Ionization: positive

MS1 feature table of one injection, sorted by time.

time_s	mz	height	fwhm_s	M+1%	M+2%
994	136.025	3.3e1	9	-	-
994	630.601	1.2e2	9	-	-
994	593.590	1.0e2	4	-	-
994	588.549	9.8e1	8	-	-
994	589.554	7.6e1	4	-	-
994	510.512	7.1e1	4	-	-
994	687.643	6.1e1	9	-	-
995	607.608	1.0e2	5	-	-
995	548.516	9.9e1	6	-	-
995	527.536	4.3e1	5	-	-
995	487.385	3.5e1	5	-	-
995	733.688	2.8e1	5	-	-
995	709.692	2.4e1	5	-	-
995	751.606	1.6e1	3	-	-
995	660.635	1.2e2	6	-	-
995	666.658	8.0e1	4	-	-
995	265.974	7.5e1	7	-	-
996	664.676	1.1e2	4	-	-
996	609.613	9.9e1	6	-	-
996	706.722	6.7e1	6	-	-
996	115.091	5.1e1	6	-	-
996	470.479	3.1e1	7	-	-
996	763.522	2.3e1	5	-	-
996	621.621	9.6e1	3	-	-
996	758.755	3.0e1	3	-	-
996	452.441	2.6e1	4	-	-
997	513.485	3.3e1	3	-	-
997	483.479	2.1e1	3	-	-
997	664.668	1.1e2	9	-	-
997	539.548	7.2e1	5	-	-
997	682.656	6.0e1	2	-	-
997	397.327	5.0e1	5	-	-
997	780.753	1.8e1	3	-	-
998	605.588	9.3e1	7	-	-
998	522.507	8.4e1	6	-	-
998	406.342	6.9e1	4	-	-
998	716.702	5.9e1	3	-	-
998	149.935	2.2e1	6	-	-
998	593.598	9.9e1	5	-	-
998	158.969	8.3e1	3	-	-
999	658.636	9.4e1	5	-	-
999	644.607	9.2e1	5	-	-
999	144.987	8.9e1	13	-	-
999	511.500	5.4e1	5	-	-
999	676.673	1.1e2	16	-	-
999	610.622	1.1e2	5	-	-
999	665.667	8.4e1	14	-	-
999	645.610	7.8e1	3	-	-
999	415.271	7.8e1	4	-	-
999	532.487	5.8e1	8	-	-
999	498.907	4.1e1	5	-	-
999	103.954	2.8e1	4	-	-
999	537.942	2.2e1	5	-	-
1000	562.541	1.2e2	3	-	-
1000	554.565	1.1e2	7	-	-
1000	627.580	5.1e1	4	-	-
1000	731.720	4.3e1	5	-	-
1000	784.754	2.1e1	5	-	-
1000	828.807	1.6e1	4	-	-
1001	579.572	1.0e2	14	-	-
1001	526.544	8.4e1	3	-	-
1001	671.617	6.0e1	6	-	-
1001	567.573	9.3e1	11	-	-
1001	115.086	5.0e1	5	-	-
1001	102.088	3.0e1	7	-	-
1002	538.546	1.2e2	4	-	-
1002	575.519	7.2e1	7	-	-
1002	670.622	6.6e1	5	-	-
1002	480.451	4.0e1	5	-	-
1002	469.932	3.4e1	7	-	-
1002	486.262	2.8e1	4	-	-
1002	649.655	9.0e1	11	-	-
1002	563.535	6.8e1	5	-	-
1002	640.602	5.9e1	6	-	-
1002	671.641	5.1e1	4	-	-
1002	507.458	4.1e1	5	-	-
1002	711.637	3.0e1	6	-	-
1002	770.888	2.2e1	5	-	-
1003	510.506	7.8e1	5	-	-
1003	675.652	6.7e1	3	-	-
1003	597.616	6.2e1	3	-	-
1003	687.653	5.8e1	4	-	-
1003	558.517	5.6e1	6	-	-
1003	562.536	1.1e2	9	-	-
1003	638.650	1.1e2	8	-	-
1003	548.517	1.1e2	11	-	-
1003	591.569	9.4e1	15	-	-
1003	762.749	3.0e1	4	-	-
1004	593.576	1.0e2	8	-	-
1004	540.553	9.1e1	3	35	-
1004	673.636	7.7e1	6	-	-
1004	720.752	5.1e1	4	-	-
1004	504.456	3.2e1	7	-	-
1004	750.738	2.9e1	4	-	-
1004	773.678	1.9e1	6	-	-
1004	561.527	8.2e1	3	-	-
1005	650.639	1.1e2	3	-	-
1005	637.641	9.1e1	6	-	-
1005	704.706	7.6e1	5	-	-
1005	715.694	5.0e1	6	-	-
1005	482.452	4.6e1	5	-	-
1005	509.488	3.9e1	8	-	-
1005	129.991	3.4e1	7	-	-
1005	136.028	2.9e1	14	-	-
1005	565.542	9.0e1	6	-	-
1005	619.600	8.8e1	6	-	-
1005	628.575	7.8e1	4	-	-
1005	705.699	5.7e1	6	-	-
1005	710.697	4.1e1	6	-	-
1005	103.959	2.4e1	6	-	-
1005	147.935	1.9e1	7	-	-
1006	635.633	1.1e2	9	-	-
1006	591.564	9.3e1	6	-	-
1006	633.617	9.0e1	4	-	-
1006	587.549	5.8e1	5	-	-
1006	525.503	5.4e1	4	-	-
1006	566.879	4.6e1	4	-	-
1006	610.618	1.3e2	7	-	-
1006	536.520	1.2e2	15	-	-
1006	595.588	1.1e2	10	-	-
1006	602.556	9.0e1	7	-	-
1006	642.608	8.0e1	8	-	-
1006	714.691	6.6e1	7	-	-
1006	742.736	3.8e1	4	-	-
1006	470.467	3.4e1	5	-	-
1006	186.150	1.9e1	4	-	-
1007	609.613	1.1e2	7	-	-
1007	703.697	5.2e1	5	-	-
1007	506.464	4.9e1	6	-	-
1007	510.490	7.7e1	3	-	-
1007	544.476	4.7e1	8	-	-
1008	663.660	9.0e1	5	-	-
1008	498.507	5.0e1	5	-	-
1008	803.565	2.1e1	5	-	-
1008	630.596	1.2e2	5	-	-
1008	674.660	1.1e2	10	-	-
1008	664.682	1.0e2	5	-	-
1008	540.546	9.9e1	5	-	-
1008	702.690	8.0e1	13	-	-
1008	115.089	7.6e1	11	-	-
1008	685.638	6.0e1	4	-	-
1008	750.732	4.3e1	2	-	-
1008	773.746	2.8e1	5	-	-
1008	489.413	1.9e1	5	-	-
1008	569.439	1.8e1	4	-	-
1009	560.514	8.7e1	5	-	-
1009	612.630	5.6e1	5	-	-
1009	149.943	2.4e1	10	-	-
1009	472.481	2.4e1	2	-	-
1009	676.675	1.2e2	4	-	-
1009	526.535	9.6e1	10	-	-
1009	508.489	7.6e1	10	-	-
1010	565.556	8.1e1	3	-	-
1010	599.514	4.0e1	3	-	-
1010	147.935	2.4e1	4	-	-
1011	593.566	1.1e2	5	-	-
1011	677.672	9.4e1	11	-	-
1011	577.557	8.7e1	12	-	-
1011	553.549	8.1e1	4	-	-
1011	670.633	8.0e1	15	-	-
1011	512.512	6.7e1	3	-	-
1011	443.341	4.1e1	4	-	-
1011	478.445	3.3e1	4	-	-
1011	633.609	9.2e1	6	-	-
1011	656.608	8.4e1	7	-	-
1011	628.577	7.4e1	4	-	-
1011	530.465	3.7e1	5	-	-
1011	742.714	3.3e1	5	-	-
1012	663.673	8.2e1	4	-	-
1012	665.657	7.8e1	4	-	-
1012	313.242	2.5e1	7	-	-
1012	588.556	1.1e2	7	-	-
1012	672.645	1.0e2	16	-	-
1012	595.602	1.0e2	7	-	-
1012	645.610	9.5e1	4	-	-
1012	615.562	6.8e1	8	-	-
1012	543.459	3.6e1	8	-	-
1012	129.990	3.5e1	5	-	-
1012	355.283	2.9e1	5	-	-
1012	392.313	1.9e1	5	-	-
1013	642.601	9.1e1	4	-	-
1013	739.726	2.7e1	4	-	-
1013	429.296	2.3e1	4	-	-
1013	458.482	1.5e1	5	-	-
1013	660.648	1.2e2	16	-	-
1013	617.580	9.0e1	10	-	-
1013	704.704	8.4e1	4	-	-
1013	589.549	8.4e1	8	-	-
1013	626.618	7.8e1	4	-	-
1013	551.529	7.7e1	7	-	-
1013	730.727	5.0e1	4	-	-
1013	743.707	3.6e1	3	-	-
1014	658.627	1.2e2	10	-	-
1014	644.609	1.1e2	4	-	-
1014	647.623	9.9e1	9	-	-
1014	666.670	7.8e1	3	-	-
1014	601.555	7.5e1	7	-	-
1014	701.667	7.2e1	6	-	-
1014	612.639	6.2e1	8	-	-
1014	149.029	2.6e1	6	-	-
1014	686.661	8.8e1	6	-	-
1014	144.986	7.1e1	6	-	-
1014	520.487	6.5e1	12	-	-
1014	479.423	1.8e1	5	-	-
1015	567.568	9.4e1	7	-	-
1015	553.553	7.9e1	5	-	-
1015	629.569	7.3e1	3	-	-
1015	494.472	5.3e1	6	-	-
1015	721.563	3.9e1	5	-	-
1015	711.657	3.5e1	5	-	-
1015	562.529	1.2e2	7	-	-
1015	568.592	1.1e2	4	-	-
1015	688.672	1.1e2	5	-	-
1015	706.700	8.8e1	5	-	-
1015	589.560	8.2e1	6	-	-
1015	561.516	7.3e1	5	-	-
1015	535.511	5.1e1	5	-	-
1016	610.631	1.3e2	13	-	-
1016	536.520	1.1e2	5	-	-
1016	581.577	9.3e1	5	-	-
1016	678.688	9.2e1	3	-	-
1016	565.546	9.1e1	4	-	-
1016	614.571	8.5e1	8	-	-
1016	587.539	7.0e1	11	-	-
1016	691.695	6.4e1	8	-	-
1016	730.709	5.4e1	7	-	-
1016	265.969	8.5e1	10	-	-
1016	627.567	6.7e1	8	-	-
1016	770.845	4.3e1	4	-	-
1017	664.682	1.0e2	6	-	-
1017	673.634	7.5e1	13	-	-
1017	518.471	5.1e1	8	-	-
1018	340.033	6.0e1	4	-	-
1018	249.181	4.2e1	4	-	-
1019	685.449	8.1e1	4	-	-
1019	643.598	5.7e1	2	-	-
1019	211.171	5.3e1	3	-	-
1019	374.309	1.0e2	3	-	-
1019	254.257	8.6e1	4	-	-
1019	282.285	8.5e1	5	-	-
1019	323.331	7.1e1	4	-	-
1019	376.323	6.4e1	4	-	-
1019	629.578	5.3e1	4	-	-
1019	390.297	4.4e1	4	-	-
1020	268.273	9.0e1	5	-	-
1020	679.669	7.1e1	3	-	-
1020	338.029	1.0e2	6	-	-
1020	392.318	9.0e1	3	-	-
1020	657.606	6.4e1	4	-	-
1020	838.814	2.0e1	5	-	-
1021	267.186	4.8e1	4	-	-
1021	539.524	3.6e1	3	-	-
1021	379.360	2.6e1	2	-	-
1023	265.970	9.7e1	8	-	-
1023	712.682	5.7e1	7	-	-
1023	469.928	4.3e1	14	-	-
1023	744.683	4.0e1	5	-	-
1023	385.302	2.8e1	4	-	-
1024	631.597	1.2e2	10	-	-
1024	647.639	1.2e2	6	-	-
1024	706.716	1.0e2	3	-	-
1024	498.503	7.2e1	5	-	-
1024	736.727	5.2e1	5	-	-
1024	740.697	4.7e1	4	-	-
1024	543.453	3.5e1	5	-	-
1024	609.610	1.3e2	5	-	-
1024	560.531	1.1e2	8	-	-
1024	581.588	1.1e2	6	-	-
1024	522.495	1.1e2	5	-	-
1024	663.663	9.5e1	11	-	-
1024	657.617	8.6e1	4	-	-
1025	589.541	1.1e2	4	-	-
1025	720.712	7.9e1	3	-	-
1025	535.496	7.0e1	6	-	-
1025	521.495	6.9e1	5	-	-
1025	506.479	6.8e1	5	-	-
1025	494.469	6.5e1	4	-	-
1025	414.283	3.5e1	5	-	-
1025	591.566	1.2e2	9	-	-
1025	577.546	1.0e2	5	-	-
1025	549.521	8.6e1	6	-	-
1025	615.564	8.5e1	7	-	-
1025	718.725	8.5e1	6	-	-
1025	670.619	8.1e1	6	-	-
1025	587.542	7.7e1	8	-	-
1025	401.933	3.5e1	4	-	-
1026	651.650	1.2e2	4	-	-
1026	670.639	9.8e1	8	-	-
1026	527.538	4.2e1	6	-	-
1026	809.842	3.5e1	4	-	-
1026	656.619	1.2e2	4	-	-
1026	565.552	1.1e2	6	-	-
1026	534.509	1.1e2	8	-	-
1026	659.618	1.0e2	2	-	-
1026	601.547	8.7e1	4	-	-
1026	532.491	8.6e1	4	-	-
1026	746.725	6.8e1	4	-	-
1027	579.572	1.3e2	6	-	-
1027	522.504	1.2e2	11	-	-
1027	661.647	1.1e2	7	-	-
1027	589.557	9.4e1	4	-	-
1027	498.899	7.2e1	4	-	-
1027	584.500	4.2e1	4	-	-
1027	415.230	2.2e1	7	-	-
1027	453.412	1.9e1	5	-	-
1027	692.716	1.1e2	9	-	-
1027	668.634	9.2e1	4	-	-
1027	586.536	9.0e1	4	-	-
1027	508.482	7.3e1	6	-	-
1027	484.491	6.1e1	4	-	-
1027	695.715	4.1e1	4	-	-
1028	611.628	1.1e2	9	-	-
1028	512.527	9.6e1	8	-	-
1028	466.437	3.7e1	5	-	-
1028	539.538	8.6e1	3	-	-
1028	679.686	8.4e1	6	-	-
1028	585.502	3.9e1	4	-	-
1029	675.661	1.0e2	8	-	-
1029	546.505	9.7e1	4	-	-
1029	553.549	8.9e1	5	-	-
1029	716.699	8.7e1	10	-	-
1029	584.608	7.9e1	5	-	-
1029	144.987	7.8e1	4	-	-
1029	491.444	2.8e1	3	-	-
1029	796.815	2.6e1	6	-	-
1029	717.790	2.3e1	4	-	-
1029	614.570	1.2e2	6	-	-
1029	631.593	1.1e2	4	-	-
1029	597.610	1.0e2	5	-	-
1029	605.911	3.9e1	4	-	-
1029	702.411	3.5e1	4	-	-
1030	626.601	1.2e2	11	-	-
1030	689.659	8.2e1	5	-	-
1030	506.479	7.3e1	8	-	-
1030	493.451	4.1e1	4	-	-
1030	732.485	3.6e1	5	-	-
1030	747.527	1.1e2	5	-	-
1030	362.937	1.1e2	12	-	-
1030	714.681	8.6e1	9	-	-
1030	720.727	7.8e1	4	-	-
1030	149.934	2.6e1	6	-	-
1031	623.616	1.3e2	5	-	-
1031	529.440	5.0e1	6	-	-
1031	530.479	4.3e1	3	-	-
1031	680.700	1.1e2	4	-	-
1031	601.558	9.4e1	5	-	-
1032	628.586	1.2e2	30	-	-
1032	686.677	9.6e1	3	-	-
1032	523.501	7.7e1	22	-	-
1032	494.482	6.9e1	6	-	-
1032	533.481	6.1e1	6	-	-
1032	526.528	1.2e2	5	-	-
1032	566.898	8.5e1	6	-	-
1033	645.600	1.2e2	9	-	-
1033	700.681	1.2e2	5	-	-
1033	631.601	1.2e2	5	-	-
1033	673.635	1.1e2	10	-	-
1033	484.492	5.8e1	7	-	-
1033	570.472	4.4e1	9	-	-
1033	589.548	1.0e2	7	-	-
1033	702.879	6.6e1	6	-	-
1033	530.473	4.8e1	4	-	-
1033	796.777	2.8e1	4	-	-
1033	102.090	2.6e1	4	-	-
1034	659.638	1.3e2	5	-	-
1034	565.551	1.1e2	8	-	-
1034	563.534	1.0e2	7	-	-
1034	716.715	1.0e2	4	-	-
1034	701.675	8.5e1	8	-	-
1034	523.513	6.6e1	6	-	-
1034	547.503	6.5e1	3	-	-
1034	740.712	5.8e1	10	-	-
1034	788.777	4.4e1	5	-	-
1034	754.696	3.1e1	3	-	-
1034	1110.815	2.1e1	5	-	-
1035	265.969	1.2e2	11	-	-
1035	487.369	1.0e2	22	-	-
1035	586.541	9.4e1	6	-	-
1035	520.486	8.8e1	7	-	-
1035	406.334	6.2e1	5	-	-
1035	724.646	5.2e1	7	-	-
1035	438.401	4.6e1	8	-	-
1035	870.814	4.5e1	6	-	-
1035	454.452	2.7e1	4	-	-
1035	577.547	1.1e2	11	-	-
1035	625.622	1.1e2	4	-	-
1035	399.325	1.1e2	12	-	-
1035	362.931	1.1e2	11	-	-
1035	553.559	9.5e1	3	-	-
1036	603.559	1.2e2	11	-	-
1036	673.641	1.0e2	11	-	-
1036	718.713	9.2e1	4	-	-
1036	730.723	7.8e1	5	-	-
1036	677.668	1.2e2	5	-	-
1036	665.658	1.1e2	6	-	-
1036	657.607	8.6e1	2	-	-
1036	597.618	8.4e1	10	-	-
1036	506.474	7.4e1	6	-	-
1036	664.443	3.6e1	5	-	-
1037	575.529	1.1e2	9	-	-
